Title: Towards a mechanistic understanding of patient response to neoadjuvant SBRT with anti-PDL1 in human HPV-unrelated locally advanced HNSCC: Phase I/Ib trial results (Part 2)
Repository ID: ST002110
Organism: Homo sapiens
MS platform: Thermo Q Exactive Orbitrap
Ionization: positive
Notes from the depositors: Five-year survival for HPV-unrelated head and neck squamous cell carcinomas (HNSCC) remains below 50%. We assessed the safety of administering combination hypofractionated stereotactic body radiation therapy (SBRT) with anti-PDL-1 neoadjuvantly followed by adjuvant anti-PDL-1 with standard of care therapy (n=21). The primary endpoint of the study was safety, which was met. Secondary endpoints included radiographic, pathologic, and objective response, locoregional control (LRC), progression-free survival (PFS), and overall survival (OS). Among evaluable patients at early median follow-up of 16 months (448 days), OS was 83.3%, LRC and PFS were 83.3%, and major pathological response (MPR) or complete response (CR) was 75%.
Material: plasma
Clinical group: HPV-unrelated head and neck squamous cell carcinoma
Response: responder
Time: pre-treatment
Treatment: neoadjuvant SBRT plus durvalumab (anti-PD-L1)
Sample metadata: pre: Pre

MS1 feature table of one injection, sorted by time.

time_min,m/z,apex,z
2.71,785.650,2.0e4,-
2.71,794.605,1.7e4,-
2.71,734.568,1.3e4,1
2.71,772.584,1.2e4,1
2.71,216.981,1.1e4,-
2.71,729.590,1.0e4,-
2.71,799.668,9.2e3,1
2.71,399.308,8.8e3,-
2.71,608.742,8.0e3,-
2.71,838.509,7.9e3,-
2.71,796.618,7.2e3,-
2.71,796.525,7.1e3,-
2.71,856.581,7.1e3,1
2.71,787.664,7.0e3,-
2.71,746.567,7.0e3,-
2.71,837.618,6.1e3,1
2.71,590.321,6.0e3,-
2.71,107.967,5.2e3,-
2.71,744.553,5.0e3,-
2.71,697.524,4.9e3,-
2.71,689.558,4.8e3,1
2.71,862.509,4.7e3,-
2.71,717.589,4.7e3,-
2.71,744.589,4.5e3,1
2.71,107.070,4.3e3,-
2.71,822.538,4.3e3,-
2.71,809.650,4.2e3,-
2.71,820.580,4.1e3,-
2.71,792.587,4.0e3,-
2.71,781.617,3.7e3,-
2.71,773.652,3.6e3,-
2.71,890.539,3.6e3,-
2.71,771.571,3.5e3,-
2.71,866.539,3.5e3,-
2.71,864.518,3.4e3,1
2.71,818.602,3.3e3,-
2.71,93.057,2.0e3,-
2.71,268.263,2.0e3,-
2.72,632.807,3.8e3,-
2.72,658.509,2.4e3,-
2.72,195.993,2.2e3,-
2.72,181.930,1.9e3,-
2.73,91.504,3.2e3,-
2.73,356.285,2.8e3,-
2.73,85.067,2.6e3,-
2.73,632.785,2.2e3,-
2.74,123.941,3.2e3,-
2.74,419.747,2.4e3,-
2.74,106.000,2.1e3,-
2.74,218.978,4.4e3,-
2.74,333.300,3.7e3,-
2.74,659.834,3.0e3,-
2.74,614.483,2.9e3,-
2.74,226.951,2.4e3,-
2.74,112.519,2.4e3,-
2.74,130.050,2.3e3,-
2.74,677.550,2.3e3,-
2.74,148.112,2.0e3,-
2.75,132.035,6.7e3,-
2.75,793.557,6.2e3,-
2.75,570.457,5.9e3,-
2.75,377.326,3.3e3,-
2.75,248.056,3.1e3,-
2.75,326.305,2.9e3,-
2.75,184.069,2.4e3,-
2.75,745.557,2.1e3,-
2.75,751.574,1.9e3,-
2.75,132.102,1.8e3,-
2.76,120.025,5.3e3,-
2.76,91.006,3.9e3,-
2.76,179.933,3.7e3,-
2.77,84.064,1.1e5,-
2.77,131.533,5.8e4,-
2.77,215.983,2.0e4,-
2.77,482.404,1.3e4,-
2.77,394.352,1.2e4,-
2.77,526.430,8.2e3,-
2.77,228.007,6.9e3,-
2.77,90.507,6.3e3,-
2.77,122.924,4.3e3,-
2.77,487.360,3.8e3,-
2.77,140.996,3.7e3,-
2.77,439.382,2.9e3,-
2.77,200.070,2.8e3,-
2.77,98.984,2.8e3,-
2.77,198.017,2.5e3,-
2.77,351.330,2.1e3,-
2.77,178.949,2.0e3,-
2.77,87.092,1.9e3,-
2.78,132.531,2.4e4,-
2.78,454.292,1.2e4,1
2.78,87.055,2.8e3,-
2.78,183.020,2.4e3,-
2.78,815.694,2.3e3,-
2.79,84.057,1.5e4,-
2.79,482.360,9.5e3,1
2.79,490.290,5.0e3,-
2.79,219.976,4.5e3,-
2.79,199.015,3.5e3,-
2.79,311.255,3.0e3,-
2.79,785.083,2.4e3,-
2.80,468.308,2.2e4,1
2.80,104.107,2.0e4,-
2.80,836.613,1.4e4,-
2.80,207.017,1.3e4,-
2.80,438.378,1.2e4,-
2.80,796.582,1.1e4,-
2.80,350.326,1.0e4,-
2.80,337.167,9.8e3,-
2.80,795.572,9.1e3,-
2.80,443.333,9.0e3,-
2.80,770.565,8.3e3,-
2.80,156.991,8.2e3,-
2.80,157.988,6.1e3,-
2.80,783.068,5.9e3,-
2.80,178.991,5.2e3,-
2.80,742.537,4.8e3,-
2.80,816.587,4.8e3,-
2.80,476.274,4.2e3,-
2.80,809.082,4.2e3,-
2.80,790.573,4.0e3,-
2.80,797.528,3.7e3,-
2.80,483.408,3.7e3,-
2.80,158.986,3.6e3,-
2.80,527.434,3.5e3,-
2.80,504.342,3.2e3,-
2.80,550.627,2.9e3,-
2.80,788.669,2.6e3,-
2.80,806.059,2.6e3,-
2.80,720.589,2.5e3,-
2.80,754.536,2.5e3,-
2.80,700.527,2.4e3,-
2.80,819.572,2.3e3,-
2.80,400.311,2.2e3,-
2.80,766.536,2.0e3,-
2.80,274.274,2.0e3,-
2.80,819.606,1.9e3,-
2.81,808.075,4.4e3,-
2.81,797.622,3.0e3,-
2.81,728.558,2.5e3,-
2.82,111.020,7.7e4,-
2.82,111.519,6.0e4,-
2.82,112.018,3.3e4,-
2.82,223.988,3.0e4,-
2.82,184.985,3.0e4,-
2.82,102.066,2.7e4,-
2.82,226.012,1.6e4,-
2.82,84.057,1.5e4,-
2.82,217.979,1.2e4,-
2.82,163.133,1.0e4,-
2.82,208.015,7.6e3,-
2.82,700.571,6.6e3,-
2.82,209.013,5.0e3,-
2.82,766.571,4.7e3,-
2.82,133.530,4.6e3,-
2.82,151.097,2.4e3,-
2.82,820.618,2.3e3,-
2.82,114.016,1.8e3,-
2.83,269.226,1.1e5,1
2.83,103.955,1.0e5,-
2.83,105.953,4.2e4,-
2.83,174.957,1.1e4,-
2.83,480.308,1.1e4,1
2.83,786.655,1.1e4,-
2.83,183.010,1.0e4,-
2.83,795.608,9.7e3,-
2.83,210.127,6.7e3,-
2.83,113.017,5.5e3,-
2.83,531.407,4.1e3,-
2.83,722.553,3.2e3,-
2.83,743.575,3.2e3,-
2.83,133.033,3.1e3,-
2.83,224.988,3.1e3,-
2.83,674.834,3.0e3,-
2.83,553.389,2.6e3,-
2.83,771.606,2.4e3,-
2.83,184.069,2.3e3,-
2.83,227.154,2.0e3,-
2.83,182.154,1.9e3,-
2.84,121.023,3.6e3,-
2.86,544.339,1.0e5,1
2.86,520.339,6.0e4,1
2.86,566.321,2.4e4,1
2.86,256.263,1.0e4,-
2.86,227.010,5.0e3,-
2.86,143.981,3.4e3,-
2.86,632.785,2.5e3,-
2.86,116.071,2.0e3,-
2.87,542.321,1.3e4,1
2.87,140.986,9.6e3,-
2.87,794.059,5.4e3,-
2.87,112.520,2.9e3,-
2.87,177.952,1.8e3,-
2.88,512.334,4.7e3,-
2.88,407.748,2.3e3,-
2.89,90.507,5.4e3,-
2.90,81.045,6.0e4,-
2.90,282.279,1.8e4,-
2.90,84.057,1.6e4,-
2.90,71.060,9.0e3,-
2.90,167.093,2.5e3,-
2.91,105.953,3.3e4,-
2.91,86.060,2.3e3,-
2.92,857.584,2.6e3,-
2.92,771.068,2.4e3,-
2.92,781.053,2.4e3,-
2.92,140.082,5.4e4,-
2.92,179.093,1.8e4,-
2.92,152.082,4.6e3,-
2.92,747.571,2.2e3,-
2.92,863.512,1.9e3,-
2.93,268.263,6.6e3,-
2.93,172.975,6.0e3,-
2.94,103.955,9.1e4,-
2.94,105.953,3.9e4,-
2.94,494.323,1.6e4,1
2.94,152.047,4.9e3,-
2.94,516.305,3.1e3,-
2.94,772.617,1.9e3,-
2.95,584.472,2.2e3,-
2.95,821.586,2.1e3,-
2.96,226.180,1.5e4,-
2.96,354.336,5.0e3,-
2.96,336.326,2.5e3,-
2.96,248.056,2.1e3,-
2.97,79.990,6.3e3,-
2.98,509.379,2.1e3,-
2.98,793.052,1.9e3,-
2.98,140.082,3.5e4,-
2.98,179.093,1.4e4,-
2.98,521.419,9.7e3,-
2.98,112.021,4.0e3,-
2.98,561.412,3.4e3,-
2.98,807.067,3.2e3,-
2.98,752.520,2.4e3,-
3.00,608.742,7.0e3,-
3.00,366.336,3.9e3,-
3.00,270.279,3.6e3,-
3.00,570.355,3.6e3,-
3.00,204.831,2.8e3,-
3.00,747.572,2.7e3,-
3.00,767.572,2.2e3,-
3.00,541.449,2.2e3,-
3.00,212.201,2.2e3,-
3.00,750.541,2.0e3,-
3.00,530.357,2.0e3,-
3.00,184.069,1.9e3,-
3.01,508.376,6.9e3,-
3.01,408.368,5.2e3,-
3.01,839.512,3.7e3,-
3.01,658.740,2.4e3,-
3.01,606.308,2.4e3,-
3.01,857.584,2.0e3,-
3.02,524.370,3.3e5,1
3.02,103.955,1.3e5,-
3.02,546.352,9.5e4,-
3.02,105.953,5.6e4,1
3.02,701.558,2.3e4,1
3.02,756.553,1.5e4,-
3.02,768.589,1.2e4,1
3.02,236.998,1.2e4,-
3.02,604.311,7.8e3,-
3.02,209.153,7.4e3,-
3.02,730.537,6.7e3,1
3.02,792.552,6.3e3,-
3.02,457.349,5.9e3,-
3.02,452.394,5.4e3,-
3.02,496.420,4.6e3,-
3.02,862.508,4.6e3,-
3.02,752.557,4.4e3,-
3.02,90.507,4.2e3,-
3.02,733.556,4.2e3,-
3.02,824.553,3.8e3,-
3.02,864.521,3.2e3,1
3.02,797.622,3.2e3,-
3.02,821.527,2.8e3,-
3.02,162.907,2.7e3,-
3.02,248.170,2.4e3,-
3.02,148.935,2.4e3,-
3.02,144.138,2.2e3,-
3.02,272.258,2.0e3,-
3.02,835.664,2.0e3,-
3.02,252.174,1.9e3,-
3.02,364.357,1.9e3,-
3.03,228.196,3.1e4,1
3.03,469.388,1.9e4,1
3.03,104.107,1.7e4,-
3.03,244.190,1.6e4,-
3.03,226.180,1.5e4,-
3.03,359.240,5.9e3,-
3.03,135.084,5.8e3,-
3.03,548.358,5.0e3,-
3.03,491.370,4.9e3,-
3.03,413.323,3.9e3,-
3.03,181.930,3.6e3,-
3.03,140.903,3.6e3,-
3.03,198.185,3.5e3,-
3.03,550.627,3.1e3,-
3.03,614.339,3.0e3,-
3.03,155.154,2.7e3,-
3.03,720.588,2.5e3,-
3.03,112.519,2.4e3,-
3.03,530.378,2.3e3,-
3.03,137.107,2.0e3,-
3.03,727.566,2.0e3,-
3.03,216.922,2.0e3,-
3.03,834.642,2.0e3,-
3.03,340.348,1.9e3,-
3.03,774.539,1.9e3,-
3.04,140.082,4.4e4,-
3.04,179.093,1.2e4,-
3.04,110.071,8.3e3,-
3.04,102.055,4.0e3,-
3.04,87.055,2.6e3,-
3.04,299.258,2.4e3,-
3.04,86.060,2.2e3,-
3.04,867.542,3.1e3,1
3.04,615.779,2.4e3,-
3.04,781.052,2.4e3,-
3.04,863.511,2.3e3,-
3.04,890.539,2.3e3,-
3.04,797.084,2.0e3,-
3.04,848.541,1.9e3,-
3.05,547.356,2.8e4,-
3.05,562.326,5.7e3,1
3.05,778.535,4.8e3,-
3.05,540.446,4.3e3,-
3.05,779.540,4.2e3,-
3.05,706.590,3.3e3,-
3.05,605.314,2.9e3,-
3.05,468.419,2.5e3,-
3.05,637.762,2.4e3,-
3.05,231.251,2.0e3,-
3.05,766.536,1.9e3,-
3.06,723.540,4.3e3,-
3.06,334.310,3.4e3,-
3.06,224.988,2.4e3,-
3.06,137.096,2.3e3,-
3.06,822.539,2.2e3,-
3.06,258.980,2.1e3,-
3.06,79.021,2.1e3,-
3.07,99.055,2.6e4,-
3.07,163.098,2.2e4,-
3.07,179.093,1.6e4,-
3.07,98.071,1.5e4,-
3.07,152.082,7.5e3,-
3.07,120.055,5.9e3,-
3.07,82.065,5.0e3,-
3.07,109.076,4.6e3,-
3.07,100.039,4.4e3,-
3.07,85.076,3.1e3,-
3.08,81.045,8.0e4,-
3.08,140.082,5.5e4,-
3.08,71.060,1.3e4,-
3.08,131.962,2.0e3,-
3.08,112.519,2.0e3,-
3.09,457.349,5.4e3,-
3.09,482.845,3.7e3,-
3.09,753.558,2.5e3,-
3.09,93.057,2.3e3,-
3.10,122.924,6.3e3,-
3.10,103.955,1.0e5,-
3.10,369.297,4.6e3,-
3.10,256.263,4.4e3,-
3.10,112.896,2.6e3,-
3.10,164.143,2.2e3,-
3.10,184.112,2.0e3,-
3.10,183.020,1.9e3,-
3.10,179.064,1.9e3,-
3.11,100.112,8.2e3,-
3.11,123.941,3.0e3,-
3.12,230.140,2.1e3,-
3.13,71.060,9.9e3,-
3.13,285.334,2.2e3,-
3.13,110.522,2.2e3,-
3.13,268.263,2.1e3,-
3.14,103.955,1.1e5,-
3.14,81.045,8.4e4,-
3.14,140.082,6.9e4,-
3.14,179.093,2.2e4,-
3.14,282.168,2.4e3,-
3.14,193.108,2.0e3,-
3.15,91.504,2.1e3,-
3.17,81.045,7.8e4,-
3.17,99.055,3.5e4,-
3.17,98.071,1.9e4,-
3.17,138.066,1.4e4,-
3.17,121.023,2.4e3,-
3.20,783.516,2.0e3,-
3.21,542.321,6.9e4,1
3.21,310.310,9.6e3,-
3.21,768.588,8.8e3,-
3.21,139.915,8.6e3,-
3.21,79.990,7.3e3,-
3.21,608.742,6.5e3,-
3.21,838.509,6.2e3,1
3.21,796.582,5.4e3,-
3.21,496.339,5.0e3,-
3.21,122.924,4.2e3,-
3.21,735.571,2.7e3,-
